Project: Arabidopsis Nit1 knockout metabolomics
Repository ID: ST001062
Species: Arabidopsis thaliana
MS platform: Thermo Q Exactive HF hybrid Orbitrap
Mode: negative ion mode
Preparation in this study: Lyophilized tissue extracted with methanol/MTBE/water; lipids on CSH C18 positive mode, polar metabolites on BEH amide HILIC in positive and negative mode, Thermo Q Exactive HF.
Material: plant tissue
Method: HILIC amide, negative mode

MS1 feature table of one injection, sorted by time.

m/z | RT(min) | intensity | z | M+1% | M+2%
291.0472 | 8.57 | 2.6e5 | - | - | -
261.0254 | 8.57 | 2.6e5 | - | - | -
411.1009 | 8.57 | 2.4e5 | - | - | -
251.0409 | 8.57 | 2.5e6 | 1 | 12 | 13
225.0038 | 8.57 | 4.8e5 | - | - | -
254.0154 | 8.57 | 3.0e5 | - | - | -
260.0251 | 8.58 | 4.1e5 | - | - | -
233.0777 | 8.58 | 4.1e5 | - | - | -
133.0167 | 8.59 | 1.9e6 | - | - | -
332.0837 | 8.59 | 1.1e6 | - | - | -
445.1429 | 8.59 | 3.7e5 | - | - | -
100.9324 | 8.59 | 6.0e5 | - | - | -
345.0568 | 8.59 | 3.1e5 | - | - | -
329.0829 | 8.60 | 1.1e6 | - | - | -
224.0562 | 8.60 | 9.8e5 | - | - | -
132.9836 | 8.60 | 8.1e5 | - | - | -
254.9817 | 8.60 | 7.4e5 | - | - | -
269.0880 | 8.60 | 5.1e5 | - | - | -
194.0487 | 8.60 | 4.7e5 | - | - | -
165.0785 | 8.60 | 4.1e5 | - | - | -
295.0672 | 8.60 | 3.6e5 | - | - | -
437.1174 | 8.60 | 3.4e5 | - | - | -
306.0767 | 8.60 | 3.0e5 | - | - | -
271.9744 | 8.60 | 2.5e5 | - | - | -
89.0232 | 8.61 | 1.9e6 | - | - | -
135.0173 | 8.61 | 1.8e6 | - | - | -
148.0605 | 8.61 | 1.7e6 | - | - | -
401.1416 | 8.61 | 1.2e6 | - | - | -
163.0604 | 8.61 | 1.2e6 | - | - | -
132.9857 | 8.61 | 1.2e6 | - | - | -
72.9918 | 8.61 | 8.3e5 | - | - | -
517.1638 | 8.61 | 7.8e5 | - | - | -
248.0234 | 8.61 | 6.7e5 | - | - | -
71.0237 | 8.61 | 6.1e5 | - | - | -
269.0273 | 8.61 | 5.7e5 | - | - | -
110.9841 | 8.61 | 3.6e5 | - | - | -
219.0508 | 8.61 | 3.2e5 | - | - | -
404.0280 | 8.61 | 3.0e5 | - | - | -
439.1168 | 8.61 | 2.9e5 | - | - | -
111.0189 | 8.61 | 1.8e6 | - | - | -
70.0285 | 8.61 | 1.3e6 | - | - | -
301.0557 | 8.61 | 1.0e6 | - | - | -
131.4579 | 8.61 | 6.7e5 | - | - | -
132.8981 | 8.61 | 6.3e5 | - | - | -
129.2307 | 8.61 | 5.8e5 | - | - | -
130.6330 | 8.61 | 5.3e5 | - | - | -
194.0413 | 8.61 | 5.1e5 | - | - | -
96.0078 | 8.61 | 3.6e5 | - | - | -
473.1628 | 8.62 | 3.2e6 | 1 | 21 | -
186.0513 | 8.62 | 1.4e6 | - | - | -
149.0630 | 8.62 | 1.0e6 | - | - | -
116.0059 | 8.62 | 5.5e5 | - | - | -
216.0235 | 8.62 | 4.0e5 | - | - | -
132.8960 | 8.62 | 3.9e5 | - | - | -
266.0706 | 8.63 | 1.2e6 | - | - | -
404.1046 | 8.63 | 7.1e5 | - | - | -
120.0113 | 8.63 | 5.6e5 | - | - | -
199.0331 | 8.63 | 5.2e5 | - | - | -
358.1260 | 8.63 | 2.8e5 | - | - | -
300.0815 | 8.64 | 1.5e6 | - | - | -
277.1042 | 8.64 | 8.3e5 | - | - | -
133.0193 | 8.64 | 7.7e5 | - | - | -
274.0571 | 8.64 | 2.5e5 | - | - | -
488.1626 | 8.64 | 2.8e6 | 1 | 17 | -
292.0677 | 8.64 | 2.1e6 | - | - | -
182.9962 | 8.64 | 1.8e6 | - | - | -
150.0221 | 8.64 | 1.3e6 | - | - | -
215.0322 | 8.64 | 1.2e6 | - | - | -
108.0113 | 8.64 | 1.1e6 | - | - | -
151.0762 | 8.64 | 8.2e5 | - | - | -
194.0122 | 8.64 | 8.0e5 | - | - | -
336.0939 | 8.64 | 7.4e5 | - | - | -
353.0368 | 8.64 | 6.1e5 | - | - | -
161.0559 | 8.64 | 5.0e5 | - | - | -
325.1142 | 8.64 | 4.3e5 | - | - | -
237.0185 | 8.64 | 4.1e5 | - | - | -
238.0754 | 8.64 | 3.7e5 | - | - | -
262.0757 | 8.64 | 3.7e5 | - | - | -
344.0823 | 8.64 | 3.6e5 | - | - | -
416.1415 | 8.64 | 3.3e5 | - | - | -
228.0510 | 8.64 | 2.8e5 | - | - | -
318.1001 | 8.64 | 2.8e5 | - | - | -
287.0345 | 8.65 | 1.8e6 | - | - | -
105.0737 | 8.65 | 8.2e5 | - | - | -
337.0636 | 8.65 | 6.4e5 | - | - | -
148.2249 | 8.65 | 6.0e5 | - | - | -
143.9117 | 8.65 | 5.9e5 | - | - | -
383.1148 | 8.65 | 4.3e5 | - | - | -
130.0468 | 8.65 | 3.9e5 | - | - | -
183.9700 | 8.65 | 3.4e5 | - | - | -
136.9903 | 8.65 | 2.8e5 | - | - | -
154.9976 | 8.65 | 2.6e5 | - | - | -
148.0572 | 8.66 | 7.0e5 | - | - | -
147.0419 | 8.66 | 2.4e6 | - | - | -
145.5599 | 8.66 | 6.2e5 | - | - | -
146.5311 | 8.66 | 5.8e5 | - | - | -
307.1150 | 8.66 | 2.8e5 | - | - | -
180.9805 | 8.67 | 3.7e6 | - | - | -
173.0560 | 8.67 | 3.1e6 | - | - | -
331.0554 | 8.67 | 1.1e6 | - | - | -
283.0495 | 8.67 | 8.2e5 | - | - | -
148.2262 | 8.67 | 4.6e5 | - | - | -
145.5626 | 8.67 | 4.4e5 | - | - | -
99.0075 | 8.67 | 4.0e5 | - | - | -
245.9711 | 8.67 | 3.5e5 | - | - | -
214.0330 | 8.68 | 3.1e5 | - | - | -
316.0677 | 8.69 | 7.7e5 | - | - | -
114.0549 | 8.69 | 2.7e5 | - | - | -
208.0540 | 8.69 | 5.1e5 | - | - | -
218.0667 | 8.69 | 2.6e5 | - | - | -
321.1418 | 8.70 | 1.1e6 | - | - | -
280.1040 | 8.70 | 6.7e5 | - | - | -
158.0450 | 8.70 | 5.9e5 | - | - | -
133.0191 | 8.70 | 5.4e5 | - | - | -
286.1047 | 8.70 | 4.6e5 | - | - | -
272.0657 | 8.70 | 3.4e5 | - | - | -
227.1147 | 8.71 | 1.1e6 | - | - | -
343.1238 | 8.71 | 7.3e5 | 1 | 21 | -
516.2052 | 8.71 | 7.3e5 | 1 | 22 | -
371.1663 | 8.71 | 5.6e5 | - | - | -
217.0828 | 8.71 | 4.5e5 | - | - | -
100.9324 | 8.71 | 3.7e5 | - | - | -
219.0983 | 8.71 | 3.7e5 | - | - | -
175.0847 | 8.71 | 2.9e5 | - | - | -
165.0778 | 8.71 | 2.7e5 | - | - | -
132.9868 | 8.71 | 2.7e5 | - | - | -
236.0775 | 8.71 | 2.5e5 | - | - | -
278.0519 | 8.71 | 2.3e6 | 1 | 8 | -
193.0348 | 8.71 | 1.7e6 | 1 | 9 | -
248.0776 | 8.71 | 1.5e6 | - | - | -
242.0516 | 8.71 | 8.3e5 | - | - | -
259.0661 | 8.71 | 6.9e5 | - | - | -
133.0076 | 8.71 | 5.5e5 | - | - | -
133.0084 | 8.71 | 5.2e5 | - | - | -
231.0233 | 8.71 | 5.2e5 | - | - | -
96.0443 | 8.71 | 4.4e5 | - | - | -
223.0457 | 8.71 | 3.5e5 | - | - | -
253.0388 | 8.71 | 3.1e5 | - | - | -
286.9742 | 8.71 | 2.7e5 | - | - | -
218.0303 | 8.71 | 2.7e5 | - | - | -
306.1421 | 8.71 | 2.4e5 | - | - | -
91.0024 | 8.72 | 2.0e6 | - | - | -
237.0839 | 8.72 | 2.0e6 | - | - | -
389.1447 | 8.73 | 7.3e5 | - | - | -
161.0082 | 8.73 | 5.7e5 | - | - | -
146.9648 | 8.73 | 3.5e5 | - | - | -
232.0462 | 8.73 | 2.9e5 | - | - | -
267.0724 | 8.74 | 2.3e6 | 1 | 9 | -
556.1654 | 8.74 | 1.4e6 | 1 | 17 | 3
101.0233 | 8.74 | 7.8e5 | - | - | -
162.0764 | 8.74 | 4.8e5 | - | - | -
429.1047 | 8.74 | 4.0e5 | - | - | -
507.1570 | 8.74 | 3.7e5 | - | - | -
91.0024 | 8.76 | 1.8e6 | 1 | 4 | -
146.9649 | 8.76 | 6.8e5 | - | - | -
299.0263 | 8.76 | 5.1e5 | - | - | -
477.1132 | 8.76 | 4.5e5 | 1 | 16 | -
403.0545 | 8.77 | 2.6e5 | - | - | -
91.0024 | 8.77 | 2.1e6 | - | - | -
133.0084 | 8.78 | 3.3e5 | - | - | -
146.9649 | 8.79 | 1.8e6 | - | - | -
219.0983 | 8.80 | 1.0e6 | 1 | 10 | -
216.0234 | 8.80 | 3.2e5 | - | - | -
145.0609 | 8.81 | 3.7e6 | 1 | 5 | 3
269.0880 | 8.81 | 3.5e6 | 1 | 11 | 2
306.0767 | 8.81 | 3.2e6 | 1 | 9 | 4
387.1147 | 8.81 | 3.2e6 | 1 | 16 | 3
483.1052 | 8.81 | 2.7e6 | 1 | 21 | 11
267.0724 | 8.81 | 1.7e6 | 1 | 12 | -
101.0232 | 8.81 | 1.4e6 | 1 | 5 | -
341.1091 | 8.81 | 1.0e6 | 1 | 15 | -
435.1358 | 8.81 | 6.9e5 | 1 | 14 | -
401.1415 | 8.81 | 6.4e5 | 1 | 17 | -
131.0340 | 8.81 | 6.1e5 | - | - | -
105.0181 | 8.81 | 5.2e5 | - | - | -
113.0233 | 8.81 | 5.2e5 | - | - | -
251.0772 | 8.81 | 3.6e5 | - | - | -
403.1096 | 8.81 | 3.5e5 | - | - | -
305.0646 | 8.81 | 3.1e5 | - | - | -
473.1628 | 8.81 | 2.9e5 | 1 | 11 | -
377.0859 | 8.81 | 2.8e5 | - | - | -
416.1414 | 8.81 | 2.7e5 | - | - | -
164.0638 | 8.81 | 2.6e5 | - | - | -
374.1305 | 8.81 | 2.5e5 | - | - | -
163.0604 | 8.83 | 3.5e6 | - | - | -
171.0056 | 8.83 | 2.8e6 | 1 | 3 | -
112.9844 | 8.83 | 8.8e5 | - | - | -
133.0495 | 8.83 | 8.4e5 | - | - | -
118.0498 | 8.83 | 8.2e5 | - | - | -
180.0587 | 8.83 | 7.9e5 | 1 | 19 | -
119.0338 | 8.83 | 6.4e5 | 1 | 5 | -
75.0073 | 8.83 | 4.3e5 | - | - | -
74.0234 | 8.83 | 3.9e5 | - | - | -
278.0882 | 8.83 | 3.5e5 | - | - | -
154.9976 | 8.83 | 3.5e5 | - | - | -
96.0442 | 8.83 | 2.7e5 | - | - | -
224.0773 | 8.84 | 1.5e6 | 1 | 8 | -
100.0392 | 8.84 | 6.8e5 | - | - | -
160.0606 | 8.84 | 4.8e5 | - | - | -
201.1352 | 8.86 | 1.4e6 | 1 | 8 | -
224.0677 | 8.86 | 5.0e5 | - | - | -
165.0020 | 8.86 | 3.9e5 | - | - | -
165.0313 | 8.86 | 3.6e5 | - | - | -
175.0716 | 8.86 | 2.9e5 | - | - | -
165.0331 | 8.86 | 2.5e5 | - | - | -
255.1059 | 8.87 | 3.3e6 | 1 | 6 | -
91.0024 | 8.87 | 2.0e6 | - | - | -
239.0771 | 8.87 | 1.5e6 | 1 | 9 | -
217.9915 | 8.87 | 9.6e5 | - | - | -
228.0359 | 8.87 | 9.2e5 | - | - | -
358.1582 | 8.87 | 5.9e5 | 1 | 12 | -
291.0472 | 8.87 | 4.8e5 | 1 | 7 | -
212.0408 | 8.87 | 4.2e5 | - | - | -
206.0666 | 8.87 | 3.6e5 | - | - | -
165.0483 | 8.87 | 3.1e5 | - | - | -
326.1319 | 8.87 | 3.0e5 | - | - | -
146.9649 | 8.88 | 3.0e6 | - | - | -
346.0559 | 8.88 | 1.8e6 | 1 | 15 | -
243.0179 | 8.88 | 1.5e6 | 1 | 5 | 5
250.0180 | 8.88 | 1.0e6 | 1 | 10 | -
280.0287 | 8.88 | 2.4e5 | - | - | -
100.9324 | 8.88 | 2.4e5 | - | - | -
448.2237 | 8.88 | 2.4e5 | - | - | -
322.0392 | 8.88 | 2.4e5 | - | - | -
317.0548 | 8.91 | 2.7e6 | 1 | 10 | 4
164.0556 | 8.91 | 6.3e5 | - | - | -
254.0153 | 8.91 | 2.8e5 | - | - | -
406.1205 | 8.91 | 1.8e6 | 1 | 13 | -
299.0998 | 8.91 | 1.6e6 | 1 | 10 | -
343.1247 | 8.91 | 4.3e5 | 1 | 12 | -
389.1306 | 8.91 | 3.0e5 | 1 | 21 | -
477.1465 | 8.91 | 2.5e5 | 1 | 8 | -
132.9848 | 8.91 | 2.4e5 | - | - | -
217.0826 | 8.93 | 5.2e5 | 1 | 11 | -
133.0413 | 8.93 | 2.5e5 | - | - | -
133.0072 | 8.94 | 2.4e5 | - | - | -
168.9804 | 8.95 | 9.2e5 | - | - | -
330.0680 | 8.95 | 4.9e5 | - | - | -
613.1613 | 8.95 | 4.4e5 | 1 | 30 | 11
76.5188 | 8.95 | 3.3e5 | - | - | -
635.1436 | 8.95 | 2.6e5 | 1 | 30 | -
133.0185 | 8.95 | 2.4e5 | - | - | -
91.0024 | 8.96 | 1.9e6 | - | - | -
78.9577 | 8.96 | 6.0e5 | - | - | -
328.0587 | 8.96 | 3.9e5 | - | - | -
474.0594 | 8.96 | 3.0e5 | 1 | 19 | -
166.9742 | 8.97 | 1.9e6 | 1 | 4 | -
249.0551 | 8.97 | 4.8e5 | - | - | -
133.0156 | 8.99 | 4.8e5 | - | - | -
146.9649 | 8.99 | 4.0e5 | - | - | -
229.0828 | 8.99 | 3.3e5 | - | - | -
323.0287 | 8.99 | 1.1e6 | 1 | 10 | -
229.0117 | 8.99 | 5.2e5 | - | - | -
78.9577 | 9.00 | 6.0e5 | - | - | -
104.0341 | 9.00 | 5.4e5 | - | - | -
231.9315 | 9.01 | 9.9e5 | - | - | -
410.0609 | 9.01 | 5.3e5 | 1 | 13 | -
472.0982 | 9.01 | 3.1e5 | 1 | 16 | -
187.9412 | 9.01 | 3.0e5 | - | - | -
566.1148 | 9.01 | 2.8e5 | 1 | 27 | -
224.0674 | 9.02 | 1.8e6 | 1 | 8 | -
113.0345 | 9.02 | 9.9e5 | 1 | 6 | -
507.1457 | 9.02 | 8.7e5 | 1 | 23 | -
264.0604 | 9.02 | 5.1e5 | 1 | 10 | -
438.1367 | 9.02 | 4.0e5 | 1 | 18 | -
60.5192 | 9.02 | 3.7e5 | - | - | -
480.1475 | 9.02 | 3.5e5 | 1 | 21 | -
243.0752 | 9.02 | 3.2e5 | - | - | -
91.0024 | 9.03 | 2.0e6 | - | - | -
327.0561 | 9.03 | 3.3e5 | - | - | -
276.0726 | 9.04 | 4.2e5 | - | - | -
164.0556 | 9.04 | 3.7e5 | - | - | -
370.1105 | 9.04 | 2.9e5 | - | - | -
391.1097 | 9.05 | 4.0e5 | 1 | 17 | -
146.9650 | 9.05 | 2.7e5 | - | - | -
91.0024 | 9.07 | 1.9e6 | - | - | -
134.0416 | 9.07 | 1.0e6 | - | - | -
217.0075 | 9.07 | 4.6e5 | - | - | -
114.0184 | 9.07 | 4.6e5 | - | - | -
302.1359 | 9.07 | 2.6e5 | - | - | -
91.0580 | 9.08 | 1.8e6 | - | - | -
129.0183 | 9.08 | 8.6e5 | - | - | -
385.0447 | 9.08 | 6.5e5 | - | - | -
290.0688 | 9.08 | 5.7e5 | - | - | -
297.0828 | 9.08 | 4.3e5 | - | - | -
203.0669 | 9.08 | 4.2e5 | - | - | -
217.0826 | 9.08 | 3.6e5 | - | - | -
433.1202 | 9.08 | 3.4e5 | - | - | -
117.0151 | 9.08 | 3.0e5 | - | - | -
111.0075 | 9.08 | 2.6e5 | - | - | -
261.0729 | 9.08 | 2.4e5 | - | - | -
307.1149 | 9.09 | 3.6e6 | 1 | 10 | -
287.0498 | 9.09 | 2.1e6 | 1 | 9 | -
251.0408 | 9.09 | 1.9e6 | 1 | 6 | 7
193.0348 | 9.09 | 1.5e6 | - | - | -
114.0185 | 9.09 | 1.4e6 | - | - | -
275.0411 | 9.09 | 1.3e6 | 1 | 8 | -
293.0993 | 9.09 | 1.2e6 | - | - | -
87.0074 | 9.09 | 1.2e6 | - | - | -
232.0461 | 9.09 | 1.0e6 | 1 | 7 | -
278.0519 | 9.09 | 1.0e6 | 1 | 7 | -
271.0496 | 9.09 | 9.2e5 | - | - | -
163.0240 | 9.09 | 8.8e5 | - | - | -
71.0124 | 9.09 | 8.6e5 | - | - | -
75.0073 | 9.09 | 8.1e5 | - | - | -
177.0398 | 9.09 | 7.6e5 | - | - | -
235.0458 | 9.09 | 7.1e5 | - | - | -
241.0465 | 9.09 | 7.1e5 | - | - | -
335.0257 | 9.09 | 7.0e5 | - | - | -
218.0125 | 9.09 | 6.7e5 | - | - | -
319.0308 | 9.09 | 6.7e5 | - | - | -
89.0231 | 9.09 | 6.5e5 | - | - | -
209.0299 | 9.09 | 6.3e5 | - | - | -
301.0203 | 9.09 | 6.0e5 | - | - | -
415.0553 | 9.09 | 5.8e5 | - | - | -
223.0457 | 9.09 | 5.6e5 | - | - | -
353.0365 | 9.09 | 5.6e5 | - | - | -
202.0352 | 9.09 | 4.8e5 | - | - | -
173.0083 | 9.09 | 4.5e5 | - | - | -
317.0152 | 9.09 | 4.0e5 | - | - | -
105.0181 | 9.09 | 4.0e5 | - | - | -
303.0237 | 9.09 | 3.7e5 | - | - | -
225.0038 | 9.09 | 3.6e5 | - | - | -
118.9974 | 9.09 | 3.4e5 | - | - | -
161.0558 | 9.09 | 3.2e5 | - | - | -
88.9867 | 9.09 | 3.2e5 | - | - | -
272.9925 | 9.09 | 3.0e5 | - | - | -
474.1469 | 9.09 | 3.0e5 | - | - | -
159.0290 | 9.09 | 2.9e5 | - | - | -
273.0254 | 9.09 | 2.9e5 | - | - | -
221.0664 | 9.09 | 2.8e5 | - | - | -
117.0181 | 9.09 | 2.7e5 | - | - | -
291.0360 | 9.09 | 2.7e5 | - | - | -
220.0459 | 9.09 | 2.5e5 | - | - | -
165.0478 | 9.09 | 2.4e5 | - | - | -
266.0882 | 9.09 | 2.4e5 | - | - | -
72.9918 | 9.09 | 2.4e5 | - | - | -
132.4466 | 9.09 | 2.4e5 | - | - | -
149.0081 | 9.09 | 2.4e5 | - | - | -
100.9324 | 9.09 | 3.8e5 | - | - | -
91.0024 | 9.10 | 2.2e6 | - | - | -
315.0965 | 9.11 | 4.6e5 | - | - | -
245.0544 | 9.11 | 4.4e5 | - | - | -
203.0192 | 9.12 | 2.9e6 | 1 | 7 | -
168.0423 | 9.12 | 2.9e6 | 1 | 4 | -
187.1194 | 9.12 | 3.0e6 | 1 | 8 | -
230.0069 | 9.12 | 1.0e6 | - | - | -
417.0348 | 9.12 | 5.7e5 | - | - | -
293.0283 | 9.12 | 5.3e5 | - | - | -
250.0933 | 9.13 | 3.5e5 | - | - | -
280.0358 | 9.14 | 2.0e6 | - | - | -
475.9898 | 9.14 | 1.2e6 | 1 | 8 | -
573.9667 | 9.14 | 5.1e5 | - | - | -
378.0127 | 9.15 | 7.3e5 | - | - | -
158.9245 | 9.15 | 1.8e6 | - | - | -
405.0922 | 9.15 | 4.4e5 | - | - | -
481.0763 | 9.15 | 4.0e5 | - | - | -
383.0993 | 9.15 | 3.3e5 | - | - | -
488.8778 | 9.15 | 2.9e5 | - | - | -
390.9008 | 9.16 | 1.6e6 | - | - | -
142.9741 | 9.16 | 1.1e6 | - | - | -
233.1506 | 9.16 | 9.8e5 | - | - | -
285.1224 | 9.16 | 4.7e5 | - | - | -
80.9620 | 9.16 | 3.7e5 | - | - | -
73.2305 | 9.16 | 3.1e5 | - | - | -
95.8119 | 9.16 | 2.6e5 | - | - | -
98.1459 | 9.16 | 2.5e5 | - | - | -
191.6619 | 9.16 | 2.5e5 | - | - | -
237.9886 | 9.16 | 2.5e5 | - | - | -
294.9278 | 9.17 | 7.1e5 | - | - | -
414.8463 | 9.17 | 3.1e5 | - | - | -
194.1994 | 9.17 | 2.7e5 | - | - | -
512.8232 | 9.17 | 2.5e5 | - | - | -
195.6979 | 9.17 | 2.4e5 | - | - | -
182.0122 | 9.17 | 1.2e6 | - | - | -
164.9562 | 9.17 | 3.3e5 | - | - | -
213.0783 | 9.18 | 3.6e5 | - | - | -
172.0608 | 9.19 | 2.0e6 | 1 | 7 | -
176.9259 | 9.20 | 2.3e6 | - | - | -
391.0763 | 9.20 | 4.2e5 | - | - | -
461.1518 | 9.20 | 3.9e5 | - | - | -
194.9287 | 9.20 | 2.6e5 | - | - | -
96.9729 | 9.20 | 1.2e6 | - | - | -
513.1229 | 9.20 | 8.7e5 | 1 | 24 | -
254.0703 | 9.20 | 3.7e5 | - | - | -
96.9518 | 9.21 | 1.1e6 | - | - | -
140.0108 | 9.22 | 4.8e5 | - | - | -
473.1515 | 9.23 | 1.3e6 | 1 | 17 | -
174.9370 | 9.23 | 9.1e5 | - | - | -
571.1286 | 9.23 | 3.8e5 | - | - | -
91.0024 | 9.24 | 1.9e6 | - | - | -
314.9056 | 9.24 | 1.2e6 | - | - | -
96.9650 | 9.24 | 7.8e5 | - | - | -
301.0203 | 9.24 | 6.9e5 | 1 | 12 | -
194.8951 | 9.24 | 6.2e5 | - | - | -
364.0655 | 9.24 | 3.1e5 | - | - | -
216.9280 | 9.25 | 4.9e5 | - | - | -
194.9979 | 9.25 | 3.6e5 | - | - | -
266.0883 | 9.25 | 3.1e5 | - | - | -
140.9819 | 9.26 | 1.6e6 | 1 | 5 | -
